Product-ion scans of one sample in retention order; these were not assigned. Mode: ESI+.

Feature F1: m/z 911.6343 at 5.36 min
911.6340 100
909.5825 1

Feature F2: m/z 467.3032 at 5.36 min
467.3032 100
466.2799 1

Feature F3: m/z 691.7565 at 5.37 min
691.7554 100
662.0697 14
662.4023 14
662.7385 9
133.0538 7
177.0866 5
144.0458 4
89.0195 4
166.0620 4
689.3903 4
663.0739 3
689.8902 3
676.7432 3
647.3916 3
677.0817 3
188.0781 3
647.7303 2
232.1081 2
221.1158 1
690.0894 1
210.0935 1
663.4045 1
677.4163 1
689.7457 1
333.1776 1
669.7324 1
289.1461 1

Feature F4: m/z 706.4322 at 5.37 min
706.4308 100
677.0785 26
676.7439 22
677.4141 14
133.0534 9
662.0698 8
677.7496 7
662.4034 6
177.0861 6
144.0463 5
89.0197 4
188.0775 4
166.0626 4
647.3923 3
678.0793 3
647.7291 3
210.0926 3
662.7440 3
691.7548 3
221.1158 3
704.4220 3
691.4213 2
703.4148 2
663.0696 2
633.0554 2
704.0860 2
648.0615 1
232.1083 1

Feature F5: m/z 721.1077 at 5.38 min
719.4936 100
721.1069 90
691.7546 23
691.4202 19
692.0896 13
677.0784 9
133.0539 9
676.7415 8
662.0675 7
144.0459 6
177.0858 6
662.4025 6
692.4205 5
662.7364 5
717.4688 5
89.0195 5
166.0614 5
647.3925 5
188.0773 4
677.4133 4
717.9673 3
647.7264 3
663.0689 3
210.0933 3

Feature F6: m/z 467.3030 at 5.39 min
467.3027 100
466.2892 1
466.7931 1

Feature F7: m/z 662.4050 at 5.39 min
662.4034 100
659.4339 16
633.0516 15
632.7160 15
633.3860 9
660.4362 8
133.0540 7
177.0857 6
144.0456 5
633.7206 4
89.0198 4
188.0783 3
618.3765 3
166.0623 3
660.3960 3
618.0389 3
647.3945 3
221.1144 2
647.7293 2
618.7097 2
210.0930 2
660.8890 2
232.1068 2
124.0468 2
102.0298 1
621.3981 1
333.1739 1
660.0580 1

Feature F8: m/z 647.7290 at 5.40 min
647.7269 100
618.0399 14
618.3761 14
133.0533 9
618.7095 7
177.0856 6
89.0199 5
619.0454 5
166.0619 4
645.3699 4
144.0449 4
188.0794 3
606.3926 3
644.4136 3
603.6985 2
645.8611 2
633.0511 2
221.1154 2
645.7212 2
603.3633 2
632.7173 2
644.7079 1
124.0467 1
210.0925 1

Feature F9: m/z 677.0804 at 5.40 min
677.0790 100
647.3919 14
647.7267 13
648.0641 9
133.0530 8
144.0458 5
177.0849 4
166.0617 4
633.0505 4
648.3956 4
89.0196 4
673.4388 4
632.7189 3
673.9413 3
618.3702 3
618.0432 3
188.0780 2
662.0718 2
662.4021 2
633.3835 2
675.4039 2
674.7371 2
210.0948 2
603.3635 2
333.1759 2
675.0746 2
674.3829 2
232.1104 2

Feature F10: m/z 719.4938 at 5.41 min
719.4941 100
716.4610 2
716.9630 2
717.4651 1
691.4194 1
691.7534 1
677.4449 1
662.4005 1
662.0702 1

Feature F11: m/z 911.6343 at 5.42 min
911.6335 100
909.6177 9

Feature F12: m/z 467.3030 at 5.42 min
467.3030 100
222.9455 1
465.2733 1
133.0529 1

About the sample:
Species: Paenibacillus
Instrument: impact HD
Sample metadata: medium: BHI; treatment: no additive; time: 96 h; material: bacterial culture extract
Data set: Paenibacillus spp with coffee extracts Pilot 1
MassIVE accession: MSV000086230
